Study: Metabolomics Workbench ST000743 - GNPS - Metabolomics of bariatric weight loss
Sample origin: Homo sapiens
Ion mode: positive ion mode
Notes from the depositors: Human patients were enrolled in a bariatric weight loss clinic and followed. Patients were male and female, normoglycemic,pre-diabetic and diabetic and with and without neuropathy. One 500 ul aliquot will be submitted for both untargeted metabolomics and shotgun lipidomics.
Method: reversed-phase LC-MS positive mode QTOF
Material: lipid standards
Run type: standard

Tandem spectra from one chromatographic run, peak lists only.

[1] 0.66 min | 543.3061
87.0543|134
112.0715|10
129.0619|26
129.1018|798
129.1254|21
129.1378|23
139.1230|11
378.8820|9
409.1582|88
437.1945|558
483.1057|60
543.3036|1000

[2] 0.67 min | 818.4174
105.0699|13
119.0853|81
135.0797|18
267.1243|21
281.1391|51
387.1813|246
404.2064|148
413.8934|12
415.2124|1000
432.2382|597
818.4105|374

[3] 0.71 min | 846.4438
119.0849|82
135.0791|21
281.1379|46
295.1196|11
397.1994|17
415.2119|1000
432.2388|575
846.4423|431

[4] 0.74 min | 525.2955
70.0690|16
111.0568|23
111.0916|794
119.0852|26
139.1267|19
301.1413|112
378.9583|12
380.9061|12
404.8846|12
404.9173|9
409.1530|15
415.2066|87
415.2253|34
420.9029|9
421.0135|34
421.0439|9
437.1760|63
437.1972|31
439.2054|28
462.9735|10
463.8318|13
464.8568|13
464.9128|19
465.1259|19
467.2197|10
490.2167|17
525.2891|1000

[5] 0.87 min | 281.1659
65.0413|21
93.0305|12
94.0362|10
100.9764|11
113.0739|18
121.0271|43
122.0342|43
123.0364|51
135.0763|11
149.0229|599
150.0266|831
151.0285|1000
162.9246|11
205.0849|74
206.0882|87
207.0921|191
220.9559|12
281.1653|406

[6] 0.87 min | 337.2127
59.0625|1000
214.9524|11
279.0887|17
337.2170|695

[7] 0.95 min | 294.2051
57.0708|27
71.0888|23
105.0774|21
113.9488|24
121.0650|20
133.1030|28
146.0716|48
157.0491|76
159.1155|65
161.0956|816
165.0554|123
171.1391|45
175.1140|65
179.1078|138
193.1215|43
203.1062|472
210.1218|20
217.1630|83
221.1153|1000
221.1628|41
235.1673|69
238.1407|53
259.1743|50
259.2032|22
276.1951|23
277.1816|456
277.2411|71
294.2079|698

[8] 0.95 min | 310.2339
57.0711|15
101.0603|128
121.1539|17
147.0809|14
149.0229|120
151.1040|19
163.1096|14
187.1432|16
201.1201|21
205.0735|11
205.0801|57
205.1584|16
209.1155|18
217.1439|11
237.1092|60
237.1267|17
248.9583|24
250.1843|78
251.1242|30
265.1815|27
265.1973|18
279.1648|53
292.2348|58
293.1461|39
293.1730|315
293.1913|215
293.2210|32
310.2366|1000

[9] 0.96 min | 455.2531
59.0637|175
88.1107|14
301.1357|35
314.8688|72
334.9792|19
335.1789|37
410.9150|31
414.2606|83
414.2851|21
455.2550|1000

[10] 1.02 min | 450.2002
59.0628|26
107.0845|14
115.0554|10
119.0853|392
135.0790|47
299.1076|34
320.9183|11
390.1530|10
409.1721|13
431.8036|11
433.1796|1000
450.2063|218

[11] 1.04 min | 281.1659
84.0813|11
121.0273|41
122.0290|46
123.0314|20
123.0394|15
149.0224|503
150.0261|690
151.0276|1000
205.0868|30
206.0893|97
207.0930|140
220.9705|19
281.1660|262

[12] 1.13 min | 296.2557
57.0722|15
121.0279|29
149.0232|1000
205.0863|186
279.1598|245
296.2573|150
